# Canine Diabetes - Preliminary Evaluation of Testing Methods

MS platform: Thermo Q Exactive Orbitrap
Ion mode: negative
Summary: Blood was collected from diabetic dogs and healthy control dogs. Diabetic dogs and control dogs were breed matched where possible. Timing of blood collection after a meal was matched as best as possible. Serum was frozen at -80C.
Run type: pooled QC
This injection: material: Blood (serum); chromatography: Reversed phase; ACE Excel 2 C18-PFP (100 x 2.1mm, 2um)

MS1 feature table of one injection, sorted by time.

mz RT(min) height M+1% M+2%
456.1044 0.75 8.2e4 - -
247.0403 0.75 8.1e4 - -
321.0267 0.75 8.1e4 - -
126.9872 0.75 8.0e4 - -
313.0413 0.75 7.7e4 - -
160.0382 0.75 6.3e4 - -
457.1010 0.75 2.9e5 - -
555.1551 0.75 1.6e5 - -
369.1112 0.75 1.2e5 - -
547.1689 0.75 1.1e5 - -
256.9665 0.75 6.9e4 - -
554.1595 0.75 5.7e4 - -
245.0429 0.76 2.4e5 - -
243.0255 0.76 1.3e5 - -
447.0316 0.76 1.1e5 24 76
136.0074 0.76 1.1e5 - -
216.7800 0.76 9.0e4 - -
240.0329 0.76 9.0e4 - -
287.0570 0.76 6.6e4 - -
483.0974 0.76 6.0e4 - -
167.0444 0.76 5.6e4 - -
157.0273 0.76 4.0e5 - -
321.0441 0.76 2.6e5 - -
288.0527 0.76 2.4e5 - -
146.8667 0.76 2.3e5 - -
352.0933 0.76 2.2e5 - -
263.0201 0.76 2.0e5 - -
309.0995 0.76 1.6e5 - -
206.7892 0.76 1.3e5 - -
320.0481 0.76 1.2e5 - -
84.0087 0.76 1.2e5 - -
465.0864 0.76 9.0e4 - -
83.9748 0.76 7.8e4 - -
175.0091 0.76 6.1e4 - -
218.7780 0.76 5.8e4 - -
293.0316 0.77 1.5e5 - -
202.9988 0.77 1.3e5 - -
113.9880 0.77 1.0e5 - -
152.9957 0.77 8.0e4 - -
303.0335 0.77 6.1e4 - -
262.0733 0.77 6.1e4 - -
210.9723 0.77 6.0e4 - -
265.0369 0.77 5.9e4 - -
114.9843 0.77 4.4e5 - -
203.9834 0.77 4.0e5 - -
242.0521 0.77 3.4e5 - -
265.0736 0.77 2.3e5 - -
351.0737 0.77 1.5e5 - -
247.0262 0.77 1.3e5 - -
350.0304 0.77 1.1e5 - -
159.0241 0.77 1.1e5 - -
175.0170 0.77 8.8e4 - -
214.7830 0.77 8.5e4 - -
94.9804 0.77 8.3e4 - -
138.0229 0.77 7.7e4 - -
307.0474 0.77 7.1e4 - -
245.0285 0.77 7.1e4 - -
160.9898 0.77 7.1e4 - -
321.0629 0.77 6.5e4 - -
262.0247 0.77 5.7e4 - -
339.0545 0.77 5.6e4 - -
171.0412 0.77 5.5e4 - -
128.0354 0.77 4.1e5 - -
163.0057 0.77 4.0e5 - -
185.0220 0.77 2.9e5 - -
126.9223 0.77 1.8e5 - -
102.0557 0.77 1.5e5 - -
309.0636 0.77 1.5e5 - -
257.0535 0.77 1.3e5 - -
162.0091 0.77 1.2e5 - -
231.9784 0.77 1.1e5 - -
403.1487 0.77 8.0e4 - -
171.0067 0.77 7.5e4 - -
174.8393 0.77 6.9e4 - -
161.0263 0.77 6.4e4 - -
174.9423 0.77 6.3e4 - -
232.9744 0.78 4.4e5 - -
256.0593 0.78 3.5e5 - -
188.0249 0.78 3.4e5 - -
144.8697 0.78 2.1e5 - -
232.0144 0.78 2.0e5 - -
300.0088 0.78 1.8e5 - -
225.9864 0.78 1.5e5 - -
187.0190 0.78 1.1e5 - -
177.9800 0.78 9.5e4 - -
262.0379 0.78 8.3e4 - -
352.0274 0.78 7.8e4 - -
221.9662 0.78 6.4e4 - -
339.0735 0.78 5.9e4 - -
215.9954 0.78 5.8e4 - -
278.0563 0.78 2.4e5 - -
302.0062 0.78 1.8e5 - -
219.9689 0.78 1.4e5 - -
211.0014 0.78 8.6e4 - -
172.8424 0.78 6.4e4 - -
251.0215 0.78 6.0e4 - -
175.0723 0.78 2.1e5 - -
258.0228 0.78 1.7e5 - -
258.0558 0.78 1.4e5 - -
235.0626 0.78 1.3e5 - -
158.8924 0.78 1.2e5 - -
148.8636 0.78 8.9e4 - -
219.9786 0.78 6.5e4 - -
117.0193 0.79 2.8e5 - -
241.7578 0.79 1.9e5 - -
202.0120 0.79 1.6e5 - -
243.7550 0.79 1.3e5 - -
239.7602 0.79 1.2e5 - -
152.0231 0.79 8.3e4 - -
168.0275 0.79 7.3e4 - -
128.9006 0.79 6.5e4 - -
200.0153 0.79 4.0e5 - -
199.9691 0.79 2.4e5 - -
315.0936 0.79 1.9e5 - -
256.0127 0.79 1.6e5 - -
254.0142 0.79 1.4e5 - -
116.0465 0.79 1.4e5 - -
216.9535 0.79 1.1e5 - -
225.0175 0.79 9.0e4 - -
203.7988 0.79 8.6e4 - -
200.8853 0.79 8.1e4 - -
190.8959 0.79 7.8e4 - -
307.1148 0.79 7.3e4 - -
129.0194 0.79 4.4e5 4 -
232.0468 0.79 4.3e5 9 29
191.0198 0.79 3.6e5 5 -
148.9437 0.79 3.5e5 - -
264.0837 0.79 2.4e5 - -
266.9810 0.79 1.7e5 - -
377.0852 0.79 1.2e5 - -
166.0345 0.79 9.3e4 - -
286.0659 0.79 8.8e4 - -
143.0462 0.79 7.9e4 - -
290.0059 0.79 6.8e4 - -
192.9885 0.80 3.4e5 - -
225.0262 0.80 1.5e5 - -
220.0072 0.80 1.1e5 - -
120.0125 0.80 1.1e5 - -
194.9855 0.80 1.1e5 - -
198.8882 0.80 9.9e4 - -
221.9973 0.80 8.3e4 - -
287.9916 0.80 6.8e4 - -
247.0072 0.80 1.7e5 - -
138.9706 0.80 9.6e4 - -
204.9052 0.80 7.1e4 - -
148.9546 0.80 6.0e4 - -
189.8581 0.80 5.5e4 - -
89.0750 0.80 1.3e5 - -
302.1010 0.80 1.1e5 - -
242.0429 0.80 9.2e4 - -
101.0242 0.81 2.0e5 - -
146.9659 0.81 1.7e5 - -
74.9613 0.81 1.1e5 - -
88.9013 0.81 9.5e4 - -
283.0783 0.81 7.8e4 - -
258.9238 0.81 7.7e4 - -
119.9470 0.81 2.8e5 7 33
308.0987 0.81 2.3e5 - -
296.0622 0.81 1.2e5 - -
126.9439 0.81 9.6e4 - -
187.8609 0.81 9.2e4 - -
195.0103 0.81 7.4e4 - -
193.0133 0.81 2.3e5 - -
216.9391 0.81 2.0e5 - -
170.8709 0.81 8.8e4 - -
162.9120 0.81 6.3e4 - -
228.9600 0.82 3.3e5 - -
206.0668 0.82 3.1e5 - -
178.8840 0.82 2.8e5 - -
92.0066 0.82 1.3e5 - -
252.9068 0.82 1.2e5 - -
180.8809 0.82 8.6e4 - -
150.9628 0.82 8.3e4 - -
202.9694 0.82 6.4e4 - -
148.0252 0.82 5.6e4 - -
162.0772 0.82 4.2e5 8 -
136.9098 0.82 6.5e4 - -
310.0779 0.82 1.6e5 - -
174.0458 0.83 2.8e5 4 61
180.8996 0.83 1.1e5 - -
136.9323 0.83 1.1e5 - -
129.9758 0.83 6.2e4 - -
266.0879 0.83 6.1e4 - -
184.0745 0.83 3.4e5 8 37
166.9243 0.83 1.7e5 - -
201.9686 0.83 1.6e5 - -
253.0567 0.83 1.6e5 - -
128.9596 0.83 8.2e4 - -
297.0462 0.83 2.0e5 11 -
88.8994 0.83 1.2e5 - -
228.0642 0.83 1.0e5 - -
226.0567 0.83 8.3e4 - -
160.0616 0.83 8.1e4 - -
323.9021 0.83 5.8e4 - -
89.0769 0.84 8.0e4 - -
99.0085 0.84 3.2e5 - -
163.0613 0.84 1.2e5 - -
300.0391 0.84 9.5e4 - -
164.9748 0.84 7.1e4 - -
149.0091 0.85 4.0e5 6 -
